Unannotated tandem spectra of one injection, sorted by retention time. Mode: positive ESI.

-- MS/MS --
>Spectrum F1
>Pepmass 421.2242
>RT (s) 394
m/z,norm. int.
105.0371,11
219.1803,10
254.7384,5
309.3175,7
321.1482,11
321.2017,10
340.4112,13
341.2658,100
342.1320,4
342.2763,47
345.0354,4
365.1325,11
381.1797,12
383.1484,9
403.2712,12
406.1742,14
419.2828,11

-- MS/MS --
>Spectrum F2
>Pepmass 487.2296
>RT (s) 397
m/z,norm. int.
105.0716,10
139.1067,9
142.9412,9
165.0924,9
222.9858,9
231.1281,12
283.0411,9
289.1580,9
291.2704,9
298.0693,9
319.2033,9
409.1918,9
467.3354,9
467.4344,9
480.2672,11
482.2626,10
485.3296,13
487.2320,100

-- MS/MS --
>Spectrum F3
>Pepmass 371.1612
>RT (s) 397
m/z,norm. int.
135.0752,11
151.1087,13
200.1411,12
235.1639,13
241.2121,14
271.8888,12
283.2586,13
328.1997,24
345.2151,13
347.1998,13
354.3359,13
355.2844,15
356.3190,12
369.1621,20
369.2609,14
369.3658,12
369.3965,13
371.1640,100

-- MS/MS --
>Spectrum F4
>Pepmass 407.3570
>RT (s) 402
m/z,norm. int.
133.0884,10
150.1096,10
254.2838,15
280.9118,13
304.1649,13
308.6802,14
338.2181,11
339.1485,11
341.1638,14
341.2079,12
346.3049,46
347.3065,25
353.1863,12
361.2665,10
366.1479,13
373.0199,13
374.2241,12
407.3593,100

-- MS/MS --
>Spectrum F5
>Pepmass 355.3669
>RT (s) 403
m/z,norm. int.
102.0537,4
112.1205,4
114.9325,5
151.1453,4
225.1724,5
229.0839,5
239.2067,4
240.1003,6
241.0542,4
256.1152,4
311.8916,6
313.2922,4
324.3260,15
338.3476,5
340.3554,4
353.2536,6
353.3538,11
355.3689,100

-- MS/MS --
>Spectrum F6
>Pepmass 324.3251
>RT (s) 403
m/z,norm. int.
121.0986,7
135.0404,9
149.0944,9
151.1502,8
161.0926,8
206.1977,8
235.2125,10
267.2678,8
276.1320,10
277.7650,6
279.1898,7
284.9594,8
285.2716,9
286.2832,15
290.8864,6
319.8399,9
321.1476,9
324.3255,100

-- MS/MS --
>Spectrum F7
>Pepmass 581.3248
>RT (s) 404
m/z,norm. int.
171.0707,73
183.1043,65
208.2634,78
261.1275,65
263.1157,67
271.1571,64
287.0934,78
301.1422,96
305.8819,65
307.9566,71
319.2242,82
379.1879,75
383.1475,69
424.2850,65
539.2490,64
543.3193,89
579.3449,82
579.3938,100

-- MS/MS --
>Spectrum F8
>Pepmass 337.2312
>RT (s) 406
m/z,norm. int.
123.0423,10
161.1292,9
207.0961,15
207.1359,13
208.0907,10
224.9840,9
291.1338,15
293.1955,11
296.3152,10
296.9323,11
319.2239,12
319.2844,12
321.2755,10
324.2899,9
333.0290,12
335.1572,12
335.1900,10
337.2310,100

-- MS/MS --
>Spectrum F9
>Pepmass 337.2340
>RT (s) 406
m/z,norm. int.
121.1073,8
122.0950,13
132.0915,11
132.1647,15
137.0974,12
191.1384,6
207.0970,12
209.1030,12
253.0158,11
291.1920,12
294.2977,10
295.2238,11
299.2523,10
304.2308,14
319.2777,9
321.1974,12
321.3116,7
337.2345,100

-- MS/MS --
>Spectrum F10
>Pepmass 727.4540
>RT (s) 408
m/z,norm. int.
106.0737,16
109.0980,15
243.1208,15
257.1102,15
296.2406,17
306.1435,15
366.1330,15
371.1634,22
379.1419,17
383.9432,16
446.1998,16
481.2534,23
641.3399,17
663.3310,18
683.3400,15
724.7983,15
725.4479,16
727.4592,100

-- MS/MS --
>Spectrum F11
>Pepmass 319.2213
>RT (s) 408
m/z,norm. int.
96.0992,6
137.1301,7
229.1714,8
244.1483,9
282.0341,12
283.1683,5
292.2359,5
299.1699,12
300.8143,8
300.8661,5
315.0988,4
316.8571,3
317.2081,26
319.2246,100

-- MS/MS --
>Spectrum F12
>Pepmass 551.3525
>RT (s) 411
m/z,norm. int.
112.0508,4
127.0125,5
127.0364,5
158.9562,5
185.0781,6
215.0872,5
235.1236,5
316.2272,5
338.7045,5
357.7413,4
379.1487,4
414.2186,4
437.7923,5
439.2970,5
465.2621,5
545.3572,5
549.3041,4
551.3540,100

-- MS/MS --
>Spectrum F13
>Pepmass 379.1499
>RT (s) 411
m/z,norm. int.
111.0418,7
140.0445,10
257.1107,8
261.0307,6
279.2293,3
313.2353,7
319.1207,9
336.7148,4
337.2299,7
349.0869,8
360.0489,7
362.6822,9
363.1296,11
373.1769,5
377.1863,9
377.2564,6
377.2984,9
379.1523,100

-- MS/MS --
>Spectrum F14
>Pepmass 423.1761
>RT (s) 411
m/z,norm. int.
99.0122,10
196.1288,11
241.9353,9
261.1015,7
266.2401,8
324.3257,10
341.7553,8
353.2605,8
369.9848,10
377.2327,9
382.1815,8
403.2218,12
403.2538,8
419.3058,9
420.2797,7
421.2234,7
421.2848,16
423.1753,100

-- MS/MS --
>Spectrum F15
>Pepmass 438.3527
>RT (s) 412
m/z,norm. int.
76.9063,7
113.0602,10
137.0972,9
184.9510,6
230.2630,6
296.1749,7
309.2762,7
328.2194,9
328.3095,7
331.2589,7
351.1129,6
357.1243,7
360.7140,8
381.1396,6
398.2337,6
415.1875,8
436.1990,7
438.3551,100

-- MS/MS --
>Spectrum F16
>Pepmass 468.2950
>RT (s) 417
m/z,norm. int.
127.1181,10
265.1461,13
283.1513,12
312.1623,12
329.1796,10
357.2024,10
373.2006,11
381.2021,10
386.1651,13
410.1945,10
419.2289,10
421.2609,10
449.3413,11
457.3019,20
457.8123,26
465.3293,15
466.3187,32
468.2958,100

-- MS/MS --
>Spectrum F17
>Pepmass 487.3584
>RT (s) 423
m/z,norm. int.
153.0918,6
157.0624,5
185.1351,6
188.1015,5
199.1480,4
246.1891,5
254.1439,5
259.9323,5
261.9546,5
302.0300,5
311.6734,4
324.7419,5
347.2451,4
398.3013,6
440.2155,4
442.1051,5
463.3587,5
487.3586,100

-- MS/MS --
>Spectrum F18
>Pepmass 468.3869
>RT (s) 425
m/z,norm. int.
177.1061,26
209.1233,36
252.9052,24
265.1506,28
275.1607,32
280.2419,25
283.1773,43
284.1739,24
293.0496,23
302.1482,38
311.2524,29
339.3026,25
359.2570,24
384.1615,25
451.3631,100
452.3666,29
465.3729,31
468.3912,57

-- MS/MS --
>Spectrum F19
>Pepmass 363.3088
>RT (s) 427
m/z,norm. int.
134.0891,68
157.0525,64
177.1082,96
178.0575,63
195.1234,68
196.1248,57
208.1026,61
261.1887,57
281.2456,97
301.2733,95
319.2990,55
321.7970,55
322.9119,60
331.2919,56
345.1235,60
351.3782,53
361.2892,95
361.3671,100

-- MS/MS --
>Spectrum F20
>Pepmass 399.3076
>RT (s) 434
m/z,norm. int.
111.0041,3
142.9281,2
176.9700,3
197.1195,3
217.0396,3
240.2264,3
241.7341,3
255.2301,3
259.1626,3
271.2289,3
285.1707,3
311.2934,10
328.1868,4
347.7829,4
351.2844,4
368.1190,3
386.2115,3
399.3059,100

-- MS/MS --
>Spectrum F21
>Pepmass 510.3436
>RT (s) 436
m/z,norm. int.
107.0886,5
130.0815,5
149.1064,5
185.1080,5
244.0856,8
248.0351,6
310.1538,5
311.2927,38
312.2990,8
312.3379,5
325.2550,5
353.7585,5
430.3842,6
453.3382,7
493.3657,6
504.2921,5
507.7888,5
510.3447,100

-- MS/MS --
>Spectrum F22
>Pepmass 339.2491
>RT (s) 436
m/z,norm. int.
145.9541,9
149.1307,10
153.0204,11
157.1073,11
168.0874,8
175.0925,14
224.2652,12
235.0383,10
244.9664,8
293.2055,8
297.1829,8
324.3224,15
336.3864,11
337.1041,78
337.2030,10
337.2302,9
337.3691,11
339.2502,100

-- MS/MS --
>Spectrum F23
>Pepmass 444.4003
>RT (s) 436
m/z,norm. int.
121.0984,8
130.0815,8
137.0902,8
166.0884,8
189.1566,7
236.7533,8
240.2204,9
266.8480,8
287.1506,7
305.0956,8
311.2934,13
325.3074,10
383.2876,8
401.2212,7
414.2838,8
425.3227,8
442.3796,9
444.4034,100

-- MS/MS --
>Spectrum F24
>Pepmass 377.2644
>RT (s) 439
m/z,norm. int.
89.1000,20
103.0756,13
133.0838,16
135.1074,14
175.0242,16
195.1212,14
196.1179,14
232.2032,18
238.1152,13
247.9789,12
267.1766,14
268.2057,16
280.2584,13
281.9201,15
303.1763,13
323.2446,13
375.2605,14
377.2656,100

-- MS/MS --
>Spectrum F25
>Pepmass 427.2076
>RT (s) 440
m/z,norm. int.
109.0855,6
121.0701,7
142.9349,6
190.1353,5
199.0780,6
232.7890,5
252.9589,6
305.3740,7
311.2928,5
312.9576,6
337.3329,6
348.2587,10
376.2906,5
407.3134,9
408.3785,5
425.2109,11
425.2862,5
427.2102,100

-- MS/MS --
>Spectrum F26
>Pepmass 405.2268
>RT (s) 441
m/z,norm. int.
86.9767,10
233.1596,10
267.1051,9
286.1769,9
287.1576,10
291.8954,11
293.2129,9
295.2272,10
307.2586,8
309.2259,13
312.8379,11
313.1512,8
313.2957,9
325.2686,100
326.2747,15
327.2684,9
336.2823,17
337.2871,9

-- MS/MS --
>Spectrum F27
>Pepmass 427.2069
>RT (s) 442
m/z,norm. int.
103.0574,8
142.9354,8
144.1013,7
165.0922,10
181.1248,8
223.1460,8
235.9334,7
247.2365,7
311.2953,7
317.1757,8
365.2001,7
409.3604,7
424.3342,7
424.4490,9
425.1979,8
425.3060,9
425.3640,7
427.2125,100

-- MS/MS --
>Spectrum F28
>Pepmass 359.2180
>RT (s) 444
m/z,norm. int.
161.0082,23
163.0756,23
177.1371,32
209.0110,18
219.2034,23
246.1956,33
263.1933,23
268.3003,26
282.2745,18
284.8452,31
303.7068,24
305.2384,20
327.2628,22
327.7368,32
357.2371,44
357.2677,38
357.2963,26
359.2166,100

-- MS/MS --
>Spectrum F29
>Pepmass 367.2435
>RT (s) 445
m/z,norm. int.
128.0916,6
135.0727,7
149.1381,6
151.0743,8
201.1473,7
212.8148,8
223.9704,8
225.1425,7
257.7742,9
319.8148,6
322.6508,7
323.1551,7
327.1136,8
348.2920,8
349.2845,6
365.1363,100
365.2639,35
367.2472,82

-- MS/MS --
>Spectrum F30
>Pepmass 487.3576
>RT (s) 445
m/z,norm. int.
99.0025,7
127.0328,6
132.9828,6
143.8792,8
171.0993,7
189.1294,7
206.0319,7
243.1849,7
246.1049,6
260.1577,7
286.0220,6
302.9788,6
315.2150,7
331.9478,6
332.0385,6
425.0480,6
468.2043,7
487.3587,100

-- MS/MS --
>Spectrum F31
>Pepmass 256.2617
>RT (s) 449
m/z,norm. int.
100.0948,8
111.1155,6
154.8902,5
163.1444,9
163.1978,6
166.1503,12
166.2119,8
194.1580,3
220.2599,6
233.9934,5
238.2598,5
256.2630,100

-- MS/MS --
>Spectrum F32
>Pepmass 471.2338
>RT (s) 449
m/z,norm. int.
137.0998,8
142.9346,7
143.0022,8
143.0736,7
148.0829,8
173.9544,7
181.0393,8
193.1139,10
230.1367,8
245.1476,7
252.2537,8
270.9871,7
280.2787,8
297.1869,7
439.3190,7
453.3442,14
455.3528,7
471.2356,100

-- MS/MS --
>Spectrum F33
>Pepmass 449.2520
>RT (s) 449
m/z,norm. int.
307.2450,17
325.2090,11
339.1415,13
369.2955,97
369.3697,14
370.1696,13
370.2933,100
377.2260,19
385.1727,15
411.1025,18
429.3309,13
431.2962,14
433.2950,12
437.8018,15
444.2387,18
446.3044,12
447.2600,13
449.2547,31

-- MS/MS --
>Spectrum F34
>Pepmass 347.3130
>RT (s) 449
m/z,norm. int.
193.1415,96
230.0582,87
233.2298,91
236.7752,70
237.1122,87
237.1735,56
240.8073,76
245.1352,100
255.2308,56
296.1927,70
301.2978,11
307.2554,82
339.2918,61
345.2371,76

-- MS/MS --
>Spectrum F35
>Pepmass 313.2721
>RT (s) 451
m/z,norm. int.
97.0615,42
105.0349,38
109.1021,46
141.1067,35
149.0629,53
149.9146,15
202.7795,46
204.0257,34
205.9520,31
231.2127,34
239.2284,38
269.9525,38
275.1969,31
293.2130,38
310.0386,19
311.1891,63
311.2561,100
313.2716,97

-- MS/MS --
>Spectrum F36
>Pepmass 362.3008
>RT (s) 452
m/z,norm. int.
98.0737,5
105.0306,7
163.0677,5
169.0434,5
180.1134,6
195.0376,5
207.1244,5
234.1693,4
246.1358,4
258.9511,6
261.0082,7
263.0186,6
305.1614,7
322.3823,5
340.4210,5
360.0677,4
360.3446,6
362.3020,100

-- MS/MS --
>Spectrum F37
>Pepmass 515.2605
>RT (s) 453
m/z,norm. int.
142.9384,4
220.2180,2
225.0975,3
236.2940,3
239.1695,2
266.2824,2
291.7999,2
299.6721,3
304.2235,2
361.2245,2
367.8060,2
394.1887,3
412.3050,4
430.9728,2
455.3093,3
482.8080,2
513.3488,7
515.2622,100

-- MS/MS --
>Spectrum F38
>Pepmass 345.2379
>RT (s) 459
m/z,norm. int.
105.0347,8
131.0890,7
163.0719,14
165.0792,7
181.0629,7
184.0290,8
203.0910,6
219.1294,8
219.2031,6
235.2305,7
244.1726,7
287.2077,8
297.2787,6
299.2156,7
322.2180,7
334.6508,7
338.9904,7
345.2382,100

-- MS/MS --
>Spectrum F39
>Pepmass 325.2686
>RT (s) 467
m/z,norm. int.
95.0871,4
96.9751,4
119.0810,4
167.0672,3
175.1427,4
184.9213,4
193.1495,3
199.2043,3
228.9663,3
258.8970,4
262.2189,3
273.9204,4
277.2177,3
285.1508,3
291.2768,5
297.8661,4
305.3113,4
325.2701,100

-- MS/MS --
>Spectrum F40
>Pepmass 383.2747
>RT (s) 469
m/z,norm. int.
106.9588,6
155.8871,5
205.1897,6
210.0824,5
249.1772,6
269.2167,6
270.3104,5
271.3344,5
279.3491,5
279.7218,5
297.3165,5
319.2132,6
325.2871,6
341.2478,5
360.3209,6
367.3294,6
381.2094,5
383.2761,100

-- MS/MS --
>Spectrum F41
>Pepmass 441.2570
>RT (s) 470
m/z,norm. int.
113.9635,18
142.9495,23
145.1040,19
149.1355,20
175.1398,14
189.1565,15
249.2400,14
262.1928,14
271.2419,15
313.2705,19
325.3265,13
329.1971,26
341.2477,13
407.3328,14
421.3092,17
422.3476,17
425.3141,17
439.3176,100

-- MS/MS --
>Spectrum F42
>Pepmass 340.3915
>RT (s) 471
m/z,norm. int.
95.0872,5
146.9828,3
163.0743,4
189.0172,3
253.9317,3
255.8414,4
275.1341,4
281.2589,3
282.9170,5
299.0630,4
306.0979,3
309.0650,4
321.3045,4
325.8550,3
336.0729,3
338.1104,11
338.3047,5
340.3933,100

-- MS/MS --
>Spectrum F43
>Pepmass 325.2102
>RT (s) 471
m/z,norm. int.
119.8904,6
127.9453,10
163.1264,12
163.1442,11
204.8110,7
211.2093,14
233.9505,10
251.2082,12
261.2274,15
265.1472,12
273.2489,8
282.3080,9
285.2634,12
287.1947,12
289.2525,13
321.3331,6
323.1516,14
325.2071,100

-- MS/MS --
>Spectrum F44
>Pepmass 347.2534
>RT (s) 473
m/z,norm. int.
124.0181,7
157.9268,3
176.8168,3
202.2216,6
205.8206,4
235.1241,4
245.0509,4
270.9934,2
300.0689,7
307.2063,4
317.8533,2
327.3046,4
344.4214,3
345.1162,6
345.2487,10
347.2537,100

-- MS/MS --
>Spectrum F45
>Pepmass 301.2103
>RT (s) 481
m/z,norm. int.
95.9625,7
117.0908,7
148.8951,7
153.1547,6
170.9821,7
184.8888,6
189.1265,7
214.2602,6
257.2479,20
258.2506,38
258.9289,6
259.2530,6
261.2110,6
274.9160,8
276.2674,6
276.3038,7
285.2751,7
301.2103,100

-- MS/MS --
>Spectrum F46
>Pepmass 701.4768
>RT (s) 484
m/z,norm. int.
232.1241,16
244.9227,16
282.9834,19
343.2693,16
415.2806,23
493.3300,16
505.1860,17
536.3174,15
540.8580,17
562.3642,21
563.3799,35
629.8799,21
685.1813,18
698.4588,24
698.5018,15
698.9628,17
699.8519,20
701.4781,100

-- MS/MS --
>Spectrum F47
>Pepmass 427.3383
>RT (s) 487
m/z,norm. int.
133.0953,4
175.1295,4
235.1759,4
271.1047,3
274.0127,3
274.9624,3
279.8720,4
300.9072,3
314.6675,3
315.2221,3
327.3009,4
381.9836,4
393.3518,4
403.2384,3
425.2833,8
425.3312,6
425.8322,4
427.3387,100

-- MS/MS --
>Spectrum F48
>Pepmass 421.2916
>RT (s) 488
m/z,norm. int.
191.1824,7
195.1200,8
199.1454,10
229.0868,8
269.1812,8
272.2825,9
283.0274,8
287.2149,7
293.7550,7
335.0811,10
341.2961,8
353.1713,7
371.9904,8
386.9869,9
387.9702,9
405.8084,9
419.3199,7
421.2925,100

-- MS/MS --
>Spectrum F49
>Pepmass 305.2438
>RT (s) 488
m/z,norm. int.
91.0569,78
173.1307,29
191.1107,84
197.1392,65
303.2003,75
305.2402,100

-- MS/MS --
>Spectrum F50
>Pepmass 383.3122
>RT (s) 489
m/z,norm. int.
142.9924,6
159.1119,5
180.0067,5
195.0405,7
198.0233,5
240.0631,6
276.2806,6
317.1507,5
323.3410,6
341.2010,5
342.1825,8
349.2657,7
351.2809,6
366.7915,6
377.8866,6
381.1125,6
381.3060,13
383.3119,100

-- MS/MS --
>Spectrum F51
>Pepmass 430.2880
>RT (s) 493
m/z,norm. int.
102.0636,8
159.1094,7
177.1052,9
221.1406,8
226.9422,8
265.1697,9
307.6772,10
311.2999,13
318.1972,10
361.2890,8
386.2900,8
402.3474,9
407.2970,8
411.3520,8
413.3566,8
419.3020,9
427.8138,10
430.2881,100

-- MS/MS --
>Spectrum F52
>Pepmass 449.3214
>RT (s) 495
m/z,norm. int.
123.1155,9
127.0038,9
135.0752,13
143.0141,8
243.9524,9
293.1349,11
329.0753,10
331.2633,10
381.2993,17
386.3533,10
413.3290,10
413.3574,11
424.2323,8
441.7126,12
446.3218,9
447.2931,10
447.3503,9
449.3230,100

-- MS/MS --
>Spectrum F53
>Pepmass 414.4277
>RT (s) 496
m/z,norm. int.
107.0908,20
109.0981,15
135.1168,24
146.9781,18
163.9716,19
266.8875,17
301.2218,17
335.1507,20
349.2701,19
352.4240,16
367.4176,16
371.1697,15
381.3075,14
396.4277,47
398.3259,19
412.3116,15
412.3746,20
414.4286,100

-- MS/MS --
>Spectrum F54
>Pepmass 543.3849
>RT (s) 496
m/z,norm. int.
112.0532,13
164.0991,15
184.8918,23
215.0654,17
215.1355,15
216.1452,15
236.1692,14
287.1174,15
312.8558,17
315.2296,16
410.4086,16
412.4474,15
509.0599,21
522.5073,19
540.3748,20
540.8548,14
541.3625,16
543.3891,100

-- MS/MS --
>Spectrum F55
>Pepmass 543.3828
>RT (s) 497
m/z,norm. int.
133.0838,22
137.1346,21
157.0799,27
171.1436,20
253.1425,21
265.1147,24
335.2815,19
336.9272,21
368.2455,27
423.3174,23
429.1819,20
447.3605,26
506.4759,20
525.4087,21
525.4908,20
540.4423,20
541.3444,27
543.3834,100

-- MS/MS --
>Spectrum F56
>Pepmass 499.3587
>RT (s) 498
m/z,norm. int.
115.9354,8
193.0942,9
207.1361,9
226.9679,9
233.1048,9
258.1258,9
297.9177,11
317.2678,8
348.2734,9
381.2747,33
382.2748,18
382.3036,8
423.2853,10
439.3135,9
440.3251,17
466.8272,10
497.3533,19
499.3593,100

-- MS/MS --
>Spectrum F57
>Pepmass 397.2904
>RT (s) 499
m/z,norm. int.
159.1179,23
160.1304,15
161.1344,12
185.1542,20
201.1614,12
209.1490,15
222.2164,12
224.7604,14
247.2303,18
279.1099,15
283.2550,23
299.2659,12
361.3194,15
377.3066,15
379.2654,19
395.3056,21
395.3708,29
397.2911,100

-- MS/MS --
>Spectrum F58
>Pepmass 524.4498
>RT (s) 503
m/z,norm. int.
133.0855,13
161.1373,12
166.9698,16
177.1092,41
264.2669,14
270.2898,12
273.7497,15
313.3104,16
321.1409,12
398.7990,12
485.3537,12
497.2517,13
507.4267,100
508.4311,29
508.4766,22
522.2582,12
522.2938,12
524.4512,19

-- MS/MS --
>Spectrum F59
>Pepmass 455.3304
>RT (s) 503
m/z,norm. int.
141.0573,9
188.0037,18
225.1101,18
333.1608,13
347.7172,16
350.7709,22
385.2472,19
387.2421,21
389.4386,24
412.2658,11
413.2605,23
452.3892,19
453.3313,70
455.3365,100

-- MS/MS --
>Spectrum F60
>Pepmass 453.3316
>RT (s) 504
m/z,norm. int.
176.9441,17
198.1358,20
219.8496,12
252.8517,12
320.8628,17
321.2551,13
341.2378,14
342.2497,13
355.2321,17
381.2883,16
391.2435,18
400.3586,14
433.3284,18
438.3603,20
450.1778,15
451.2675,15
451.3556,13
453.3358,100

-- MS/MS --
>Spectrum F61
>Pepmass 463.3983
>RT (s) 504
m/z,norm. int.
79.8758,24
133.0880,29
155.1852,22
170.1897,23
177.1198,23
189.0449,21
224.0602,29
226.2792,24
226.9654,22
227.8658,21
239.1467,73
246.9617,26
313.3174,23
335.2821,21
397.3337,23
422.2385,21
425.3443,26
463.4020,100

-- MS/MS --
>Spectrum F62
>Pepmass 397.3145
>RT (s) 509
m/z,norm. int.
109.0980,85
184.8917,52
198.1748,70
199.1567,72
257.1803,91
309.1455,52
327.3262,74
329.2519,48
350.3531,89
354.1184,39
357.1323,74
372.2324,69
380.3235,72
388.7706,44
395.2253,89
395.3123,54
395.3519,61
395.3875,100

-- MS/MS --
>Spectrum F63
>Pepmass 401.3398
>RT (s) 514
m/z,norm. int.
109.0958,16
117.0740,20
131.0663,15
137.9516,14
138.0007,14
151.1134,14
173.1308,16
175.1137,14
177.1635,17
191.1796,20
201.1247,15
258.1993,19
262.7639,14
291.2598,15
296.1032,14
372.4434,18
399.2973,14
401.3402,100

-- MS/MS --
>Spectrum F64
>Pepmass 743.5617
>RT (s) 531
m/z,norm. int.
228.9482,13
264.0722,13
292.8755,12
353.2310,13
362.9480,13
393.2964,13
445.2412,12
488.3390,11
521.1788,13
536.4195,13
675.4019,13
699.4579,11
701.3752,12
708.9491,13
714.4553,12
741.5428,13
741.5803,16
743.5599,100

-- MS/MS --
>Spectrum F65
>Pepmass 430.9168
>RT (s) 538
m/z,norm. int.
143.9798,22
158.9644,25
184.8838,16
226.9524,100
227.1753,27
227.9520,28
262.2614,31
285.0472,17
294.9268,25
296.9400,17
311.2935,22
312.3070,25
362.9243,21
410.4613,16
411.3658,23
413.3819,28
415.2982,22
428.3831,15

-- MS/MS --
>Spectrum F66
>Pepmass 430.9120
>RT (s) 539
m/z,norm. int.
158.9702,17
184.8917,15
226.9507,100
227.9647,22
294.9299,18
313.2641,20
320.3100,14
362.9266,41
392.2988,13
411.3586,16
413.3685,13
414.3491,13
428.3725,16
428.4321,13
429.2564,14
429.2918,21
429.3174,19
429.3679,52

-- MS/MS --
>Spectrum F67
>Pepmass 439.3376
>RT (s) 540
m/z,norm. int.
123.1174,10
188.9896,9
195.1767,10
297.2316,9
306.8920,9
326.3002,12
339.2531,8
371.1485,12
374.4508,8
392.9528,10
406.8028,10
411.7191,12
422.3191,11
436.7603,12
437.2180,11
437.3387,10
437.7008,8
439.3418,100

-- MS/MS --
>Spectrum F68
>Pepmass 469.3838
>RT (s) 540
m/z,norm. int.
145.8578,6
182.9910,6
204.8506,5
294.7277,5
336.9304,5
354.0804,5
389.8420,5
411.2993,7
425.1665,5
427.3074,5
431.3779,5
446.6867,6
460.9410,5
466.3656,8
466.4011,6
466.8224,6
467.3643,8
469.3858,100

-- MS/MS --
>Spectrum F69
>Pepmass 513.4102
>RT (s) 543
m/z,norm. int.
118.9633,5
158.9584,5
226.9597,5
243.9326,5
336.6593,5
409.7860,4
441.3518,5
441.4680,4
449.3524,4
462.3427,6
483.3666,4
483.5025,4
495.4842,4
497.3878,4
497.6663,4
510.8553,4
511.3924,6
513.4113,100

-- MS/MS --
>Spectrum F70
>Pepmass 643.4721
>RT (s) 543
m/z,norm. int.
255.1564,11
304.2575,10
316.2077,12
341.3647,10
355.2265,10
373.1531,14
374.2689,10
451.2233,12
515.8474,10
597.4487,11
608.4193,18
608.9048,12
620.5921,14
620.7359,13
627.8572,12
640.6037,10
641.4541,10
643.4730,100

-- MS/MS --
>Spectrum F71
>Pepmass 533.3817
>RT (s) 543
m/z,norm. int.
115.1092,14
249.1453,6
318.7895,8
351.2538,11
377.2474,7
406.0395,7
429.3495,11
447.3884,7
464.3734,7
465.3651,7
466.3871,11
525.5118,9
530.4144,8
531.2169,7
531.3477,56
531.4203,23
531.8477,55
533.3791,100

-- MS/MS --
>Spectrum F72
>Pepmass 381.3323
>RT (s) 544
m/z,norm. int.
184.2208,10
184.8995,9
205.9088,9
220.1884,9
230.0002,9
253.1833,7
319.2950,4
324.7453,11
337.0363,6
341.3876,5
360.6950,13
378.9356,8
379.2146,9
379.3193,8
381.3302,100

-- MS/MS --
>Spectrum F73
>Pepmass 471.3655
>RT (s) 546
m/z,norm. int.
111.0419,8
171.1019,9
184.0670,9
197.0667,9
199.0554,8
200.9498,9
226.9469,9
276.0856,10
277.2874,9
278.1830,9
310.8659,8
397.3288,15
397.8806,8
439.3421,18
468.3709,14
469.2040,11
469.3834,100
471.3659,55

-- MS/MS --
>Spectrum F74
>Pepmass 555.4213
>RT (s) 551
m/z,norm. int.
226.9487,6
243.1663,6
245.1474,7
360.3252,6
362.3569,6
375.0369,7
382.1704,8
397.2735,6
421.8616,6
423.2568,6
440.1658,6
532.8348,8
551.8708,10
552.3404,7
552.3870,7
552.8948,6
553.4009,6
555.4227,100

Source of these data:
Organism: Homo sapiens
Mass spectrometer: maXis
Clinical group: healthy
Material: skin swab
Extract: ethanol-water (1:1)
Method: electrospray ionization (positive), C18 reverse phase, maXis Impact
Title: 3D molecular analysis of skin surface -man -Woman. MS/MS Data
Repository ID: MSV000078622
